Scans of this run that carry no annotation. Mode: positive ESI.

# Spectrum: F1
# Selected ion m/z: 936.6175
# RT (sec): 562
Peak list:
226.954 6
430.908 5
634.873 4
901.602 5
902.475 4
902.540 4
902.624 100
903.128 95
903.626 52
904.061 3
904.135 18
904.626 10
932.147 6
932.652 4
933.132 5
933.646 4
936.625 6
END

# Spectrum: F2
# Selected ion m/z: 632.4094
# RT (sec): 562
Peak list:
158.960 8
184.887 6
226.949 49
294.945 8
362.927 15
394.888 7
430.924 9
583.902 7
609.414 80
609.753 100
610.088 78
610.413 40
610.764 7
611.086 12
614.063 6
628.754 24
629.095 18
629.434 24
629.471 18
629.748 7
630.110 10
630.770 14
END

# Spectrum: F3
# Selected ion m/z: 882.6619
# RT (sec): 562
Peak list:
159.135 3
226.953 11
233.189 3
340.042 3
445.290 3
516.322 4
524.818 3
547.237 8
607.247 5
609.268 3
805.582 4
841.571 5
844.585 3
845.253 3
864.587 5
865.099 6
879.570 5
879.611 4
879.654 5
880.618 8
880.958 8
882.664 100
END

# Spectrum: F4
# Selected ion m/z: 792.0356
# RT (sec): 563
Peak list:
99.085 7
142.946 6
158.963 6
226.953 15
490.892 6
505.311 6
609.694 7
751.129 7
756.481 10
764.539 8
764.869 10
765.195 48
765.473 7
765.529 29
765.876 20
768.542 7
788.533 7
788.869 6
789.526 10
789.598 15
790.059 10
792.036 100
END

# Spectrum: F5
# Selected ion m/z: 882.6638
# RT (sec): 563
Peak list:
158.963 6
175.133 5
216.922 4
217.104 3
226.951 9
320.864 3
336.929 3
345.202 3
507.838 3
547.234 6
597.423 3
607.256 10
684.575 3
764.171 3
764.538 3
860.249 3
864.602 4
865.099 5
879.604 6
879.674 7
880.610 6
882.664 100
END

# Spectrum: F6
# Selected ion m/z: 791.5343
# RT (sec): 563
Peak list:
132.984 6
216.924 6
226.949 12
227.200 7
306.218 6
321.205 6
488.777 6
635.547 6
764.530 27
764.867 100
765.200 42
765.531 23
765.866 9
766.198 8
768.550 7
770.507 6
787.517 7
788.519 8
788.559 9
789.054 10
789.565 15
791.534 100
END

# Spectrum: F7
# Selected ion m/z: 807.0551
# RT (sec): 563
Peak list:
87.043 9
158.962 12
226.951 32
498.893 10
737.511 7
764.206 11
764.528 19
764.825 8
782.855 7
782.997 8
783.164 9
783.202 10
783.531 20
783.868 13
784.216 9
803.532 7
803.571 13
803.890 7
804.571 7
805.085 8
805.536 36
807.058 100
END

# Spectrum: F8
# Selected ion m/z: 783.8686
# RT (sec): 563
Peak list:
157.123 4
158.962 7
218.924 5
226.956 11
337.104 6
446.719 4
496.827 5
762.492 6
763.839 6
764.022 6
764.192 85
764.524 100
764.860 67
765.199 44
765.398 4
765.513 8
767.776 5
780.505 9
780.823 4
781.009 7
781.500 7
781.549 5
END

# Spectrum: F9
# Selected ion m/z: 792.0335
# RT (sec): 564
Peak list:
157.121 5
184.886 4
216.923 3
226.952 6
337.103 5
352.801 4
500.125 3
756.980 3
764.869 7
765.191 19
765.523 7
765.860 7
766.197 4
768.529 7
769.043 3
769.542 4
774.227 3
788.544 9
789.053 13
789.553 19
790.510 4
792.036 100
END

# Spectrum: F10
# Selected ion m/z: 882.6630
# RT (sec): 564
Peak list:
158.962 5
226.949 4
251.127 3
519.240 6
547.233 19
548.235 3
579.251 5
597.430 4
606.242 6
607.251 11
608.250 4
609.690 3
865.595 4
878.308 3
878.657 3
879.096 5
879.595 8
879.887 4
880.088 3
880.601 6
880.950 5
882.663 100
END

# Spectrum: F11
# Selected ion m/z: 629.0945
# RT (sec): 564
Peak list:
90.978 8
158.964 19
214.139 5
218.916 5
226.953 16
255.156 5
306.215 5
342.221 9
362.933 4
379.929 4
593.919 4
609.422 27
609.744 45
610.078 24
610.751 5
617.823 5
626.409 5
626.450 5
627.336 6
627.424 5
627.468 6
629.096 100
END

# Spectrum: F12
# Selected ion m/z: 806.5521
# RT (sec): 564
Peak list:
206.138 7
226.952 37
362.920 8
430.918 11
498.901 6
700.469 6
764.203 15
764.534 13
765.191 8
782.869 13
783.207 10
783.542 13
783.863 12
784.213 6
786.030 9
802.496 6
802.577 8
802.613 13
803.575 7
804.086 9
804.571 11
806.555 100
END

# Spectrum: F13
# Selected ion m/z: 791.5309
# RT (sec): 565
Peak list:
90.973 4
216.924 4
226.952 13
337.106 4
378.912 4
515.902 4
764.199 5
764.531 19
764.859 54
765.200 32
765.535 19
765.864 6
768.541 6
769.041 6
769.841 4
787.552 5
787.597 4
788.542 5
789.054 13
789.572 17
789.765 6
791.532 100
END

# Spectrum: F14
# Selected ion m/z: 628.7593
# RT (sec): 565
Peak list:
90.976 7
158.962 3
175.139 2
226.955 4
336.936 2
343.219 3
345.223 2
354.898 3
359.213 2
489.916 3
552.654 2
554.381 2
574.416 3
607.632 2
609.423 20
609.754 12
610.081 8
625.277 3
625.397 3
625.486 5
626.465 5
628.761 100
END

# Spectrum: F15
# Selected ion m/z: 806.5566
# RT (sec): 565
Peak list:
158.965 6
216.922 8
226.950 18
362.930 7
430.928 8
498.902 9
499.895 4
764.206 9
764.529 11
765.188 6
769.852 4
783.198 8
783.535 8
783.878 15
784.208 8
802.604 16
803.213 8
803.531 6
803.628 7
804.078 6
804.580 9
806.555 100
END

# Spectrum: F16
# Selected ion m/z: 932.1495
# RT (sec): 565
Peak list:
90.979 5
184.887 4
216.922 6
226.952 10
243.943 3
352.810 4
556.861 4
624.849 3
627.430 5
901.595 7
902.098 6
902.625 36
903.119 25
903.627 19
904.124 11
923.656 4
928.157 4
928.644 4
929.159 5
929.677 11
930.636 28
932.146 100
END

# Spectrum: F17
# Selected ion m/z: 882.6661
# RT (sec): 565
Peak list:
117.091 6
226.955 10
362.925 6
416.227 6
431.931 5
519.249 8
547.228 34
548.241 23
579.257 8
606.254 10
607.251 26
608.258 10
716.863 6
858.573 6
864.597 8
879.117 7
879.606 12
879.693 7
880.266 9
880.410 7
880.592 13
882.663 100
END

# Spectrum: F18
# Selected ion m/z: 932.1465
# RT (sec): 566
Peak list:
218.920 3
226.953 8
694.837 2
764.184 3
844.564 2
878.591 2
901.607 8
902.079 5
902.627 17
903.131 14
903.619 7
904.127 6
927.056 2
927.649 2
928.578 2
928.657 4
929.173 4
929.660 8
930.157 4
930.545 2
930.639 20
932.145 100
END

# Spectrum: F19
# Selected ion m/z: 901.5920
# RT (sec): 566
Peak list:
226.951 12
362.928 2
387.234 2
430.906 3
447.293 2
566.891 3
587.557 3
621.426 2
841.914 2
850.077 4
872.585 3
878.600 6
879.091 9
879.594 3
897.628 2
898.669 4
898.928 2
899.112 5
899.272 3
899.622 10
900.066 2
901.602 100
END

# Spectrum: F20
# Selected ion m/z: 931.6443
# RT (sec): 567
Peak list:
175.132 1
226.952 4
244.165 2
362.925 2
564.397 1
588.555 2
621.419 2
795.561 1
814.538 1
901.602 6
902.029 1
902.103 8
902.622 6
903.125 6
903.621 3
927.661 1
928.538 1
928.683 3
928.731 2
929.160 5
929.658 6
931.644 100
END

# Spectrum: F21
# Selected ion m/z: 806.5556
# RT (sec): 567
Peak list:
216.924 3
226.951 22
234.173 3
362.924 7
498.915 4
764.199 3
764.517 4
764.554 3
765.191 5
782.864 6
783.197 6
783.538 9
783.882 7
784.213 9
784.563 4
785.542 4
802.620 5
802.877 9
803.587 11
804.086 6
804.568 5
806.557 100
END

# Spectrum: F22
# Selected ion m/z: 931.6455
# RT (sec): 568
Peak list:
115.075 1
226.953 2
352.899 1
420.876 1
430.914 1
505.342 1
563.378 1
587.550 1
589.441 1
621.413 1
679.454 1
795.533 1
901.592 5
902.102 5
902.613 4
903.122 2
927.639 1
928.632 2
928.798 1
929.158 4
929.674 6
931.646 100
END

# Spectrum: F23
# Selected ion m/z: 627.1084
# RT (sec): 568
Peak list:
175.131 25
184.889 26
186.125 48
226.949 100
287.195 23
302.207 25
302.714 26
305.866 30
306.203 24
313.192 24
326.873 24
389.246 23
400.266 24
447.292 50
496.334 24
589.493 25
624.630 51
625.491 30
END

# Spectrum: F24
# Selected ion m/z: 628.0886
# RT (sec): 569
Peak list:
115.076 6
158.964 16
175.134 10
186.123 7
213.107 6
226.950 19
247.827 10
267.179 7
273.187 7
389.256 7
438.289 10
447.299 10
467.312 9
564.376 7
603.401 7
621.415 11
625.462 6
626.410 9
628.085 100
END

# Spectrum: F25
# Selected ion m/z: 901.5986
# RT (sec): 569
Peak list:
87.045 2
226.952 4
261.169 1
362.922 1
430.913 1
587.551 1
842.247 1
849.576 1
850.076 1
855.583 1
856.111 1
878.591 8
879.098 9
879.598 4
880.101 1
880.601 1
898.657 1
899.123 7
899.280 2
899.625 11
899.969 1
901.598 100
END

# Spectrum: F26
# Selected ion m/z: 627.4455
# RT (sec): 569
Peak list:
117.091 75
158.965 34
175.137 27
226.950 100
228.821 32
233.177 29
267.847 32
273.166 27
313.199 30
331.220 37
371.237 31
380.246 34
389.250 30
430.914 27
447.293 87
561.363 38
563.379 34
609.733 31
621.427 31
624.617 34
624.752 36
625.487 47
END

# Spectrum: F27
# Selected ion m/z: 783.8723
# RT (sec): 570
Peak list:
81.030 3
216.922 5
226.951 3
243.938 3
389.257 3
447.898 3
467.302 4
763.866 3
764.198 35
764.528 40
764.861 24
765.196 5
765.527 10
765.861 3
780.514 7
780.578 6
780.626 4
781.425 3
781.529 7
781.864 6
782.213 11
783.870 100
END

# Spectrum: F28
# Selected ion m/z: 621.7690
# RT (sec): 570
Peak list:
81.029 11
158.965 17
175.134 25
267.175 19
273.201 15
331.223 13
371.238 12
380.243 14
389.247 16
409.269 14
437.274 11
496.328 18
505.337 19
564.374 13
618.070 11
618.406 15
618.743 100
619.079 97
619.374 45
619.435 60
619.514 16
619.747 29
END

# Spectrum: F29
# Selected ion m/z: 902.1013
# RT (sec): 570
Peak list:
87.042 1
216.923 1
226.953 3
430.912 3
566.875 1
587.543 1
849.580 1
850.074 1
855.586 1
873.072 1
878.597 7
879.103 5
879.599 2
880.111 2
880.608 1
898.949 1
899.109 5
899.282 2
899.621 12
899.957 1
900.128 3
902.103 100
END

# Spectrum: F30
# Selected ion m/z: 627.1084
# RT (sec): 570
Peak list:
81.031 44
117.090 53
226.952 100
247.828 60
267.179 46
273.184 45
305.875 88
409.270 54
438.289 41
447.293 56
448.293 36
496.845 35
503.319 41
505.336 40
563.374 42
621.414 76
625.495 82
627.112 34
END

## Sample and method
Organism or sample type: Homo sapiens
Acquired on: maXis
Sample: material: feces
Project: Danone fermentation study
Keywords: fecal, fermentation, fermented foods
Accession: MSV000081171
